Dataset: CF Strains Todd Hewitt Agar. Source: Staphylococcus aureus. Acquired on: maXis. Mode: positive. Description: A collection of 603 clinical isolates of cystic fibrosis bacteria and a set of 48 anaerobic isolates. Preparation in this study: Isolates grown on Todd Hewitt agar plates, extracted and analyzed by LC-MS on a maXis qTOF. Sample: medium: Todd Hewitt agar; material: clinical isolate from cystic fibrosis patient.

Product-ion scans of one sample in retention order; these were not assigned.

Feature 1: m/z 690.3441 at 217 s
690.3431 = 100
575.3193 = 30
229.1537 = 13
462.2268 = 10
576.3088 = 10
577.2614 = 9
183.1467 = 9
440.2481 = 9
382.1331 = 8
212.1048 = 8
688.3929 = 7
260.1572 = 7
226.1186 = 6
326.1666 = 6
330.1736 = 6
184.1030 = 6
211.1454 = 6
578.2562 = 5
299.1392 = 5
349.1568 = 5
545.2783 = 5
217.1306 = 5
518.3133 = 5
243.1304 = 5
489.2356 = 5
577.3154 = 5
230.1518 = 5
269.1676 = 5
441.2530 = 5
412.2161 = 5
463.2369 = 5
479.2072 = 5
227.1068 = 4
181.1309 = 4
445.1775 = 4
253.1007 = 4

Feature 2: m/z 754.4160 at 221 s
544.2780 = 100
545.2845 = 21
754.4125 = 18
211.1409 = 12
244.1262 = 11
245.1147 = 10
440.2507 = 10
546.2834 = 9
183.1471 = 7
127.0836 = 6
229.1536 = 6
296.1634 = 6
314.1720 = 5
546.3676 = 5
447.2258 = 5
514.2871 = 5
439.2861 = 5
427.2445 = 5
605.3636 = 5
278.1517 = 5
513.1973 = 5
217.0807 = 5
270.1814 = 5
212.1012 = 4
395.2305 = 4
213.1203 = 4
437.2111 = 4
512.2977 = 4
300.1577 = 4
547.2798 = 4
297.1645 = 4
308.1918 = 4
263.1417 = 4
544.3839 = 4
181.0880 = 4
233.1216 = 4

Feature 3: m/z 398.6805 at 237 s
326.1465 = 100
275.1339 = 29
340.1292 = 28
349.1471 = 28
285.1229 = 25
229.1573 = 25
226.1539 = 24
390.1827 = 23
317.1410 = 22
390.2892 = 20
304.1490 = 20
282.8062 = 18
259.1515 = 18
219.0888 = 17
197.1285 = 17
257.0982 = 16
76.0772 = 15
120.0841 = 15
361.1819 = 15
285.0807 = 15
335.6528 = 14
376.6799 = 14
102.0533 = 14
286.1226 = 14
284.1387 = 14
213.0924 = 14
243.1235 = 14
280.1247 = 14
303.1133 = 14
198.1305 = 13
278.1054 = 13
291.6941 = 13

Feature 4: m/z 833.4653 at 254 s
473.2763 = 100
474.2821 = 32
307.1631 = 13
230.1122 = 12
252.1374 = 11
475.2603 = 11
404.2143 = 10
761.4337 = 9
361.1875 = 9
325.1766 = 8
377.3096 = 8
459.1900 = 8
280.1683 = 8
295.1303 = 8
779.4642 = 8
271.1448 = 8
207.0937 = 8
641.2000 = 8
360.2033 = 8
454.7321 = 7
226.1184 = 7
750.4252 = 7
474.3311 = 7
671.4279 = 7
711.3130 = 7
229.1143 = 7
229.1628 = 7
289.1499 = 7
342.1786 = 7
346.1949 = 7
378.1676 = 7
603.3236 = 7
355.1179 = 7
359.6502 = 6
541.2136 = 6
670.1523 = 6

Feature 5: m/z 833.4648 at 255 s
473.2759 = 100
229.1552 = 21
474.2792 = 20
307.1697 = 16
671.4310 = 15
279.1660 = 15
343.1844 = 15
92.8923 = 13
243.1280 = 13
341.1537 = 13
456.2932 = 13
456.9771 = 13
831.4583 = 13
173.1307 = 13
386.2106 = 12
559.2684 = 12
749.4116 = 12
247.1213 = 12
612.6650 = 12
715.5604 = 12
289.1567 = 12
369.2476 = 12
557.6523 = 12
197.1319 = 11
308.1388 = 11
344.1851 = 11
591.2927 = 11
797.4521 = 11
96.9183 = 11
133.0597 = 11
230.1128 = 11
576.3736 = 11
709.2621 = 11
779.4254 = 11
473.3853 = 10
475.2771 = 10

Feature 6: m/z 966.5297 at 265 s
360.1920 = 100
361.1935 = 22
607.3456 = 20
459.2584 = 10
409.2001 = 8
509.2853 = 8
410.2124 = 7
508.2755 = 7
510.2906 = 5
281.7376 = 4
548.2654 = 4
413.2672 = 4
549.2736 = 4
214.1299 = 4
263.1408 = 4
288.1031 = 4
197.1320 = 4
598.2694 = 4
268.2066 = 4
963.5056 = 4
460.2979 = 4
167.1111 = 4
193.1663 = 4
616.2131 = 3
792.8240 = 3
343.1941 = 3
717.3698 = 3
579.3365 = 3
376.1866 = 3
721.2191 = 3
607.0195 = 3
705.3975 = 3
816.4169 = 3
931.4037 = 3
399.1960 = 3
264.1373 = 3

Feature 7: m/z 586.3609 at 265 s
263.1401 = 100
211.1435 = 47
264.1429 = 33
229.1540 = 26
183.1489 = 21
396.0525 = 20
309.6972 = 18
422.2713 = 18
298.1638 = 17
211.1915 = 17
342.2350 = 17
367.6564 = 17
377.2268 = 16
213.1604 = 16
549.3602 = 16
235.1112 = 15
270.9352 = 15
296.1624 = 15
360.1909 = 15
201.1153 = 15
224.1079 = 15
283.1045 = 14
184.1511 = 14
198.1073 = 14
403.0979 = 14
457.0367 = 14
139.1224 = 14
155.0769 = 14
410.3223 = 14
456.2041 = 14
141.0981 = 14
391.0754 = 14
473.2769 = 14
233.8357 = 13
476.9734 = 13
478.1812 = 13

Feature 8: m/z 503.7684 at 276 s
425.2120 = 100
481.7576 = 71
503.7703 = 66
425.7116 = 66
482.2556 = 63
351.6788 = 63
402.2076 = 21
426.2109 = 21
447.2323 = 21
303.1544 = 19
343.1731 = 17
396.6982 = 17
482.7599 = 17
427.2073 = 16
120.0821 = 16
447.7272 = 15
155.0805 = 13
263.1407 = 13
308.2049 = 12
327.1305 = 12
484.7603 = 12
342.1855 = 12
474.7657 = 11
328.6638 = 11
453.7909 = 11
453.7510 = 10
448.2155 = 10
498.1869 = 10
324.0456 = 10
343.6707 = 10
396.1906 = 10
403.2056 = 10
420.1819 = 10
373.6900 = 10
416.2060 = 10
85.0267 = 10

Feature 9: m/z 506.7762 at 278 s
482.2550 = 100
425.2105 = 55
485.2567 = 33
351.6781 = 31
352.1765 = 31
481.7499 = 27
503.7616 = 27
396.7003 = 24
483.7495 = 24
416.7188 = 23
482.7548 = 23
263.1348 = 23
425.7175 = 23
120.0829 = 22
427.2172 = 22
327.1889 = 18
351.3467 = 17
402.2055 = 17
425.2673 = 16
353.1936 = 16
506.7802 = 16
351.7194 = 15
355.2365 = 15
343.6720 = 15
353.8889 = 15
397.1985 = 15
424.7117 = 15
450.2354 = 15
403.2031 = 14
447.2190 = 14
121.0827 = 14
424.1437 = 14
447.7711 = 14
205.1635 = 14
328.6849 = 14
377.1963 = 13

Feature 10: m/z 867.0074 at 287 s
473.2748 = 100
474.2794 = 46
572.3417 = 29
342.1854 = 21
678.9129 = 17
175.0295 = 11
473.3263 = 11
222.0945 = 11
636.3455 = 11
506.1476 = 10
314.0290 = 10
385.8873 = 10
261.0466 = 10
765.4348 = 9
328.2388 = 9
452.2337 = 9
717.3317 = 9
739.1492 = 9
537.2888 = 9
863.3246 = 9
744.1244 = 9
377.1739 = 9
550.0308 = 9
865.4697 = 9
308.1880 = 8
326.1927 = 8
383.6723 = 8
376.2170 = 8
403.1813 = 8
439.1441 = 8
473.0346 = 8
679.8870 = 8
860.5640 = 8
369.1174 = 8
764.4066 = 8
474.3347 = 8

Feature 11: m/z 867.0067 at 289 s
473.2762 = 100
474.2793 = 32
573.3417 = 13
475.2783 = 10
342.1820 = 10
475.3233 = 9
617.3726 = 9
314.1981 = 9
572.3480 = 8
185.1122 = 8
473.3560 = 7
278.9247 = 7
280.1978 = 7
674.4189 = 7
848.2623 = 6
517.3044 = 6
380.8893 = 6
441.2503 = 6
508.2785 = 6
738.0090 = 6
474.4580 = 6
516.8071 = 6
537.3256 = 6
556.2742 = 6
630.8660 = 6
688.7326 = 6
740.9498 = 6
306.2256 = 5
477.9372 = 5
699.0172 = 5
251.1436 = 5
474.3465 = 5
565.8501 = 5
590.9875 = 5
628.7307 = 5
647.5066 = 5

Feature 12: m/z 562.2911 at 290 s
559.7878 = 100
559.2801 = 70
502.7436 = 30
560.2817 = 24
503.2380 = 21
429.7079 = 21
560.7861 = 18
349.6651 = 18
503.7451 = 18
504.7708 = 17
479.7367 = 16
481.2284 = 16
453.2485 = 16
537.7794 = 15
429.2119 = 14
480.7323 = 12
407.6865 = 11
95.0776 = 11
502.9235 = 11
167.0176 = 10
332.1690 = 10
396.7077 = 10
491.7693 = 10
86.1006 = 10
373.6955 = 10
309.1548 = 10
536.7958 = 9
241.1109 = 9
241.8555 = 9
323.1628 = 9
356.1819 = 9
400.0061 = 9
420.6904 = 9
494.2480 = 9
511.8164 = 9
457.7258 = 9

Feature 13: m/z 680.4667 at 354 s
680.4649 = 100
543.0231 = 19
622.0153 = 18
473.5022 = 17
117.0916 = 16
198.9644 = 15
573.1472 = 15
234.1794 = 14
151.0216 = 14
433.8243 = 14
538.8434 = 14
501.0045 = 13
372.9317 = 13
145.0213 = 13
593.1458 = 12
481.9096 = 12
282.0747 = 12
569.0615 = 12
518.8797 = 12
530.8118 = 12
541.0559 = 12
194.9331 = 11
364.8753 = 11
423.4323 = 11
396.8679 = 11
486.9720 = 10
298.0952 = 10
390.3759 = 10
451.9679 = 10
208.9228 = 10
329.0140 = 10
591.0029 = 10
552.9960 = 9
564.9480 = 9
469.3456 = 9
512.8205 = 9

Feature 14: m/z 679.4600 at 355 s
679.4601 = 100
301.9278 = 15
676.0217 = 14
590.8487 = 14
627.0882 = 14
115.0336 = 12
169.0201 = 12
391.0246 = 11
95.1282 = 11
417.2132 = 11
521.0016 = 11
325.1421 = 11
600.9667 = 11
524.4240 = 11
560.1862 = 10
385.1385 = 10
489.9073 = 10
554.0113 = 10
221.0356 = 10
445.7224 = 10
428.8990 = 10
571.1647 = 10
167.0154 = 9
215.1173 = 9
380.8823 = 9
506.8419 = 9
258.0175 = 9
404.9843 = 9
445.8651 = 9
470.0697 = 9
515.2141 = 9
607.0396 = 9
527.0267 = 9
434.2885 = 8
546.1318 = 8
134.9977 = 8

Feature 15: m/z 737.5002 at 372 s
737.5038 = 100
478.1202 = 12
345.1930 = 9
173.9950 = 9
645.0133 = 9
518.7980 = 9
86.0970 = 9
117.0851 = 9
592.9518 = 9
229.0241 = 9
234.1641 = 9
437.1922 = 9
177.0342 = 8
247.0659 = 8
473.7875 = 8
660.9460 = 8
421.9362 = 8
716.3263 = 8
322.1269 = 8
149.0127 = 8
228.9730 = 8
397.2044 = 8
413.2428 = 7
456.1572 = 7
133.9947 = 7
258.1481 = 7
437.2926 = 7
476.9168 = 7
464.7099 = 7
155.1561 = 7
338.0538 = 7
557.4364 = 7
699.2806 = 7
256.9518 = 7
438.1906 = 7
571.0833 = 7

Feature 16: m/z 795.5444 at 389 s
795.5420 = 100
741.9191 = 12
601.9019 = 11
609.9172 = 11
291.2054 = 11
413.1739 = 11
199.1802 = 10
251.1343 = 10
483.0008 = 10
552.7898 = 10
636.2153 = 10
641.1488 = 10
151.0092 = 9
457.9420 = 9
767.9505 = 9
488.0777 = 9
117.1001 = 9
374.7456 = 9
445.0923 = 9
551.5099 = 9
325.1918 = 9
329.1183 = 9
616.8839 = 9
707.0595 = 9
458.0782 = 9
703.0915 = 8
169.0224 = 8
371.8112 = 8
632.1302 = 8
493.2033 = 8
632.0552 = 8
408.3150 = 7
451.7985 = 7
772.6514 = 7
598.9353 = 7
723.9492 = 7

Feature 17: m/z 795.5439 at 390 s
795.5382 = 100
318.0334 = 14
731.8016 = 14
166.9330 = 13
185.0421 = 12
463.2284 = 12
735.3229 = 10
793.2719 = 10
347.0645 = 9
506.9400 = 9
149.0201 = 9
376.2212 = 9
555.2748 = 9
539.2218 = 8
583.2091 = 8
753.0452 = 8
459.1854 = 8
632.0457 = 8
563.5077 = 8
707.1038 = 8
316.9388 = 7
366.9630 = 7
380.2692 = 7
173.0104 = 7
686.1586 = 7
738.8959 = 7
377.1356 = 7
529.5484 = 7
151.0118 = 6
617.0424 = 6
792.6225 = 6
610.9589 = 6
198.9756 = 6
270.9679 = 6
592.9278 = 6
514.9791 = 6

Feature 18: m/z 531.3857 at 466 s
531.3834 = 100
176.0674 = 18
289.1059 = 16
324.8836 = 16
316.9917 = 16
135.0460 = 14
348.9816 = 14
134.0153 = 14
357.1508 = 13
275.0770 = 13
368.2663 = 12
117.9989 = 12
274.9781 = 11
516.3646 = 11
143.0814 = 10
276.7015 = 10
228.0113 = 10
264.8603 = 10
529.3010 = 10
337.3815 = 10
175.0901 = 9
489.2775 = 9
428.9353 = 8
233.2219 = 8
281.9810 = 7
322.9301 = 7
292.0847 = 6
394.1476 = 6

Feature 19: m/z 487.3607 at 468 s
487.3633 = 100
162.9940 = 13
221.0769 = 13
341.1203 = 13
485.1534 = 13
382.2957 = 12
176.0623 = 11
455.9793 = 10
377.3984 = 10
134.1076 = 10
280.0153 = 9
375.0848 = 9
114.1228 = 8
192.1014 = 8
244.8703 = 8
323.0127 = 8
371.1603 = 8
373.1584 = 8
420.7573 = 8
485.5038 = 8
430.0606 = 7
165.1017 = 7
252.9620 = 7
249.0879 = 6
272.9745 = 6
192.1234 = 6
420.6880 = 6
463.2843 = 6
321.1859 = 5
463.5411 = 5

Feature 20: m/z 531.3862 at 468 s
531.3851 = 100
115.9779 = 15
175.0277 = 15
265.9585 = 15
121.0569 = 14
205.0049 = 14
289.0454 = 14
366.2476 = 13
346.9610 = 13
364.0898 = 12
403.9807 = 12
302.9233 = 12
433.1788 = 11
369.1332 = 11
438.9074 = 11
362.0292 = 9
529.2377 = 9
405.9009 = 9
385.2282 = 8
339.0600 = 8
413.2230 = 8
523.0590 = 7
438.7825 = 7
468.2181 = 7
295.2055 = 7
478.9599 = 7
275.0509 = 7
340.8560 = 7
258.2985 = 6
489.1858 = 5
529.3113 = 5

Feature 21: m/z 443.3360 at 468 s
443.3340 = 100
299.2529 = 16
157.0862 = 16
147.1140 = 13
175.0325 = 12
264.9641 = 12
387.1620 = 11
176.0634 = 11
111.0894 = 11
343.1280 = 11
229.1989 = 10
272.9614 = 10
283.2647 = 10
256.8787 = 10
284.1052 = 10
338.8477 = 10
238.0313 = 9
315.1119 = 9
324.3253 = 8
147.0103 = 8
225.9480 = 7
168.0394 = 7
135.0023 = 7
402.2206 = 7
439.9617 = 5

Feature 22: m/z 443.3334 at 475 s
443.3331 = 100
186.1034 = 12
198.0203 = 11
417.2366 = 11
159.0830 = 10
355.3008 = 10
187.8077 = 10
164.9252 = 9
248.0155 = 9
441.2252 = 9
399.2232 = 9
202.9574 = 8
330.0022 = 8
253.0026 = 8
386.2973 = 8
440.8453 = 7
190.9236 = 6
400.8853 = 6
403.1971 = 6
440.7493 = 6
134.9858 = 4
289.9920 = 4
350.2935 = 4

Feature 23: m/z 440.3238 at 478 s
301.1114 = 100
302.9507 = 74
126.1353 = 71
331.2641 = 68
311.0840 = 67
239.1435 = 65
246.1191 = 60
299.2509 = 60
195.1230 = 55
199.1999 = 55
134.0890 = 53
136.0644 = 53
322.0413 = 52
382.0583 = 52
135.0017 = 51
186.1090 = 51
111.0893 = 49
240.1526 = 49
274.8924 = 49
176.0621 = 48
109.0952 = 47
354.8703 = 47
438.1868 = 47
256.9326 = 46
438.5031 = 46
164.9355 = 43
186.9480 = 43
204.1261 = 42
283.1039 = 42
244.1830 = 40
375.1422 = 40
437.3673 = 40
84.0799 = 38
369.3277 = 38
266.0750 = 36
311.2664 = 36

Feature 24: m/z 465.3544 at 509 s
465.3555 = 100
353.2282 = 13
368.3564 = 9
354.2301 = 6
327.1521 = 6
216.0803 = 6
121.1049 = 6
197.1123 = 6
144.0079 = 5
140.0679 = 5
176.0647 = 5
150.9628 = 5
102.0864 = 5
237.8348 = 5
399.2831 = 5
335.1614 = 5
398.4096 = 4
149.0054 = 4
315.1151 = 4
329.0245 = 4
311.3018 = 4
175.0322 = 4
353.0264 = 4
196.8667 = 4
180.0837 = 4
333.2062 = 3
286.8389 = 3
462.7148 = 3
219.0683 = 3
283.2979 = 3
446.4649 = 2
181.9425 = 2
460.1654 = 2

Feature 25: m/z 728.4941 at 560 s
685.4366 = 100
686.4404 = 37
687.4416 = 28
117.0850 = 10
728.4962 = 10
195.0029 = 9
557.6284 = 6
726.5004 = 6
161.0801 = 6
235.8400 = 6
258.1639 = 6
396.1668 = 6
418.9846 = 5
175.1348 = 5
291.2087 = 5
431.2274 = 5
486.6732 = 5
537.4734 = 5
240.1304 = 5
244.1611 = 5
622.7585 = 5
678.7886 = 5
265.1612 = 5
186.1252 = 5
203.1359 = 5
705.4918 = 5
522.2673 = 4
587.3784 = 4
703.4420 = 4
704.4730 = 4
447.7090 = 4
638.9810 = 4
658.3161 = 4
115.9627 = 4
388.8648 = 4
585.4965 = 4

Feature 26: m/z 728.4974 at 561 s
685.4349 = 100
686.4376 = 62
728.4951 = 17
687.4453 = 16
186.1201 = 11
195.0040 = 9
726.4951 = 8
188.0970 = 8
233.1706 = 8
425.1728 = 7
164.0074 = 7
688.4575 = 7
117.0967 = 7
402.2844 = 7
447.7265 = 7
437.1766 = 7
539.4854 = 6
721.8070 = 6
175.1308 = 6
537.6538 = 6
387.7607 = 6
363.3240 = 6
537.5084 = 6
176.0608 = 6
645.5920 = 6
137.0635 = 6
446.7133 = 6
529.0411 = 6
343.8649 = 5
538.5300 = 5
369.2020 = 5
684.4729 = 5
552.5102 = 5
504.6602 = 5
646.8959 = 5
402.9266 = 5

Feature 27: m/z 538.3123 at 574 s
538.3094 = 100
282.2797 = 37
207.2020 = 22
140.0655 = 18
299.3052 = 18
399.8272 = 18
371.1553 = 17
188.0230 = 17
469.5129 = 17
140.9610 = 17
392.2158 = 17
473.3544 = 17
193.0114 = 16
277.8567 = 16
256.2675 = 16
478.9416 = 16
174.1076 = 15
179.1724 = 15
198.9193 = 15
287.8126 = 15
199.1408 = 15
182.8956 = 15
252.2632 = 15
324.8046 = 15
504.3154 = 15
393.0312 = 14
503.2846 = 14
449.4014 = 13
176.0631 = 13
249.1157 = 13
254.2373 = 13
299.3557 = 12
344.7680 = 12
334.3537 = 12
521.2591 = 12
311.3011 = 12

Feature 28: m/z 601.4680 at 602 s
601.4648 = 100
471.0958 = 12
167.0846 = 12
146.9187 = 12
144.9830 = 11
410.7655 = 11
599.4161 = 10
447.3016 = 9
296.9636 = 9
226.9561 = 8
347.9281 = 8
486.7967 = 8
378.4495 = 8
427.1466 = 8
539.4297 = 8
372.1720 = 8
389.1750 = 8
344.8239 = 7
293.2140 = 7
337.9772 = 7
433.1828 = 7
264.1331 = 7
598.4835 = 7
242.8400 = 6
329.1799 = 6
397.3750 = 6
563.0078 = 6
598.5468 = 6
585.2899 = 6
176.0675 = 6
294.8878 = 6
315.1789 = 6
402.7808 = 6
474.3029 = 6
300.7922 = 6
591.3800 = 6

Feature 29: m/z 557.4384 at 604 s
557.4353 = 100
176.0637 = 14
185.8867 = 12
463.2581 = 12
159.0631 = 12
184.8921 = 12
284.8070 = 12
349.6728 = 12
419.0703 = 12
189.1124 = 11
369.8015 = 11
554.3661 = 11
554.5300 = 11
107.9644 = 11
554.8624 = 11
418.3665 = 10
242.2855 = 10
454.3332 = 10
218.9183 = 10
513.1173 = 10
555.4807 = 10
342.7742 = 9
158.9678 = 9
304.8498 = 9
515.4164 = 9
157.1409 = 9
469.3108 = 9
479.3249 = 9
166.0838 = 9
516.3150 = 9
281.9444 = 8
346.7903 = 8
380.4008 = 8
422.3405 = 8
427.6847 = 8
284.8694 = 8

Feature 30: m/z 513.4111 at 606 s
513.4125 = 100
511.3956 = 8
86.0988 = 7
357.1920 = 7
371.1617 = 7
205.1155 = 6
242.8396 = 6
342.7726 = 6
101.0596 = 6
286.8152 = 6
349.2824 = 6
363.8693 = 6
115.0739 = 6
511.3285 = 6
279.2037 = 6
371.3167 = 6
190.0758 = 6
313.2157 = 6
364.6888 = 6
417.3463 = 6
510.5041 = 5
177.0552 = 5
212.2343 = 5
359.2011 = 5
210.9503 = 5
480.0822 = 5
176.0647 = 5
364.2751 = 5
398.7905 = 5
478.8851 = 4
216.0948 = 4
340.3052 = 4
457.3098 = 4
311.2907 = 4
472.1313 = 4
175.0340 = 4

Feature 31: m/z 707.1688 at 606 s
707.1693 = 100
607.3892 = 32
563.5043 = 27
663.4573 = 26
361.0308 = 26
132.1143 = 20
551.3274 = 20
290.9102 = 19
704.9637 = 18
355.0655 = 17
111.1164 = 16
705.4706 = 16
299.0841 = 16
356.0882 = 15
227.0367 = 15
705.4178 = 15
446.7252 = 14
342.0346 = 14
496.2629 = 14
549.5507 = 14
371.1099 = 13
290.2325 = 13
302.0515 = 13
140.9650 = 13
444.7861 = 13
495.2582 = 13
306.9253 = 12
371.2325 = 12
398.8421 = 12
184.8824 = 12
360.0418 = 12
564.5246 = 12
136.1316 = 12
356.0544 = 12
703.4761 = 12
370.8993 = 12

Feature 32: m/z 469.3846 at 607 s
469.3878 = 100
467.3641 = 14
198.9698 = 13
467.0996 = 12
139.1378 = 11
132.1005 = 9
240.1519 = 9
297.2236 = 8
155.0124 = 8
158.9778 = 8
217.1628 = 8
466.3652 = 8
184.8902 = 8
311.1048 = 8
337.1951 = 8
355.0873 = 8
378.2325 = 7
427.2857 = 7
450.2574 = 7
175.0348 = 7
286.1759 = 7
461.9879 = 7
172.0415 = 7
238.0095 = 6
368.1975 = 6
259.2318 = 6
322.6514 = 6
365.6841 = 6
466.1205 = 5
133.0940 = 5
162.0504 = 5
404.7876 = 5
466.6614 = 4
318.7247 = 4

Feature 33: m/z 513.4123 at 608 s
513.4108 = 100
184.8863 = 18
299.1699 = 11
283.2591 = 11
377.3899 = 10
511.8342 = 10
347.7828 = 10
213.0777 = 9
233.7988 = 9
109.0992 = 9
473.4840 = 8
130.1564 = 8
405.0554 = 8
458.2820 = 8
193.0389 = 8
511.4205 = 8
177.0075 = 8
90.9728 = 8
149.1023 = 8
176.0593 = 7
177.1239 = 7
295.2424 = 7
107.0882 = 7
344.1296 = 7
471.3884 = 7
133.0894 = 7
268.8185 = 7
394.7907 = 6
233.0335 = 6
401.2196 = 6
200.9121 = 6
484.3951 = 6
312.2523 = 6
276.9857 = 6
469.3060 = 6
469.3620 = 6

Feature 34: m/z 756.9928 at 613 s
757.0007 = 100
229.1384 = 94
258.1569 = 82
87.0434 = 63
186.1253 = 56
337.2136 = 42
175.1296 = 41
261.1643 = 40
319.2138 = 40
287.1791 = 38
203.1315 = 35
316.2030 = 34
753.4794 = 33
247.1462 = 31
456.7263 = 31
88.0484 = 30
189.1069 = 30
208.8710 = 29
215.1171 = 29
233.1895 = 29
200.1198 = 29
754.4944 = 29
423.3093 = 28
284.7117 = 28
422.8800 = 28
625.3910 = 27
715.0179 = 27
238.1415 = 27
117.0891 = 26
374.7534 = 26
419.3594 = 26
754.0173 = 26
226.9649 = 25
606.6039 = 24
115.0730 = 24
281.0439 = 24

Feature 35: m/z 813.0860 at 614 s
215.1440 = 100
244.1657 = 94
186.1259 = 80
175.1349 = 74
349.2555 = 61
233.1730 = 59
331.7310 = 51
206.1448 = 42
118.0831 = 41
157.1010 = 41
258.1658 = 39
291.2157 = 38
420.1577 = 38
796.4270 = 38
156.1059 = 36
173.0758 = 36
429.3555 = 36
470.1166 = 36
808.5967 = 36
603.4393 = 35
472.9830 = 34
673.3564 = 34
774.4928 = 34
796.5392 = 34
436.7357 = 32
680.0482 = 32
225.0284 = 31
235.1599 = 31
265.1710 = 31
87.0412 = 31
99.0799 = 31
244.1924 = 30
360.7591 = 30
469.6555 = 30
117.0894 = 29
185.1097 = 29

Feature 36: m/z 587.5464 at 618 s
587.5538 = 100
90.9747 = 18
217.9367 = 16
295.9874 = 14
467.1894 = 14
227.1293 = 14
350.9932 = 14
154.9653 = 14
331.1479 = 13
444.4881 = 12
525.4337 = 12
184.8849 = 11
233.0698 = 11
285.1005 = 11
352.8056 = 11
459.3933 = 11
563.6577 = 11
266.8242 = 11
175.0189 = 11
585.5079 = 11
256.9099 = 10
215.1342 = 10
459.3165 = 10
463.0949 = 10
584.4185 = 10
465.3607 = 9
561.4227 = 9
82.9480 = 9
107.9622 = 9
417.3298 = 9
452.3475 = 9
283.2841 = 9
420.1122 = 9
584.8751 = 9
351.0901 = 9
248.8646 = 9

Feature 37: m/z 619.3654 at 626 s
619.3660 = 100
176.0657 = 35
295.1877 = 15
320.2881 = 14
345.1962 = 13
175.0340 = 13
573.3571 = 13
312.0275 = 13
157.0809 = 12
457.3377 = 12
617.4729 = 12
616.2565 = 12
282.2761 = 12
298.1152 = 12
115.0802 = 12
616.6711 = 12
545.3409 = 11
559.5168 = 11
158.9678 = 11
202.9913 = 11
617.5748 = 11
135.0029 = 11
184.9688 = 11
616.5831 = 11
184.8877 = 11
303.1511 = 11
317.9301 = 10
574.4510 = 10
313.0924 = 10
169.0998 = 10
268.1931 = 10
345.7652 = 10
418.4962 = 10
281.8406 = 9
284.8120 = 9
475.2982 = 9

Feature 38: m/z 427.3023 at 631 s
427.3010 = 100
425.3569 = 29
425.2852 = 14
389.3428 = 13
206.0446 = 11
134.0221 = 11
367.3279 = 11
218.9238 = 10
107.9664 = 10
176.0645 = 10
194.0262 = 9
311.2869 = 9
316.7861 = 9
204.0576 = 9
386.1882 = 9
205.2036 = 9
185.8974 = 8
357.1579 = 8
172.0362 = 8
286.8150 = 8
385.2350 = 8
233.1245 = 8
383.3566 = 8
384.9697 = 8
265.0250 = 8
320.8752 = 7
198.9528 = 7
252.8760 = 7
286.9867 = 7
190.9647 = 7
96.9377 = 6
224.1968 = 6
225.2219 = 6
425.2395 = 6
129.1062 = 6
207.7889 = 6

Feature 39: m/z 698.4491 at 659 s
203.1238 = 100
698.4517 = 94
226.9542 = 79
215.1372 = 73
497.0511 = 73
176.0724 = 69
157.1033 = 63
348.2352 = 62
429.9565 = 60
341.1856 = 59
559.3615 = 59
631.0054 = 58
373.0845 = 56
466.0471 = 55
191.1735 = 53
395.3834 = 52
284.9831 = 51
473.9685 = 50
563.3132 = 50
695.0384 = 50
268.8120 = 50
175.1338 = 48
351.7460 = 48
135.0020 = 47
233.1730 = 47
680.4492 = 47
87.0494 = 46
228.9606 = 46
437.2836 = 46
459.4572 = 46
577.8578 = 46
135.0990 = 45
172.1092 = 45
291.1202 = 44
300.9674 = 44
357.9247 = 44

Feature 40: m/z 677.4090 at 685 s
677.4111 = 100
478.5431 = 16
197.0933 = 15
367.2304 = 14
551.3311 = 13
436.2758 = 12
483.5660 = 12
76.9155 = 11
162.0510 = 11
617.3846 = 11
218.9212 = 11
175.9545 = 10
242.2851 = 10
363.0632 = 10
531.4819 = 10
549.1145 = 10
210.0425 = 10
348.2552 = 10
437.0069 = 10
471.3643 = 10
253.1395 = 10
532.9586 = 10
564.4673 = 10
270.9784 = 9
472.1674 = 9
516.3165 = 9
345.2012 = 9
445.1608 = 9
258.8903 = 9
328.1138 = 9
343.1433 = 9
425.1407 = 9
580.8461 = 9
268.2007 = 9
283.3121 = 9
631.4082 = 9
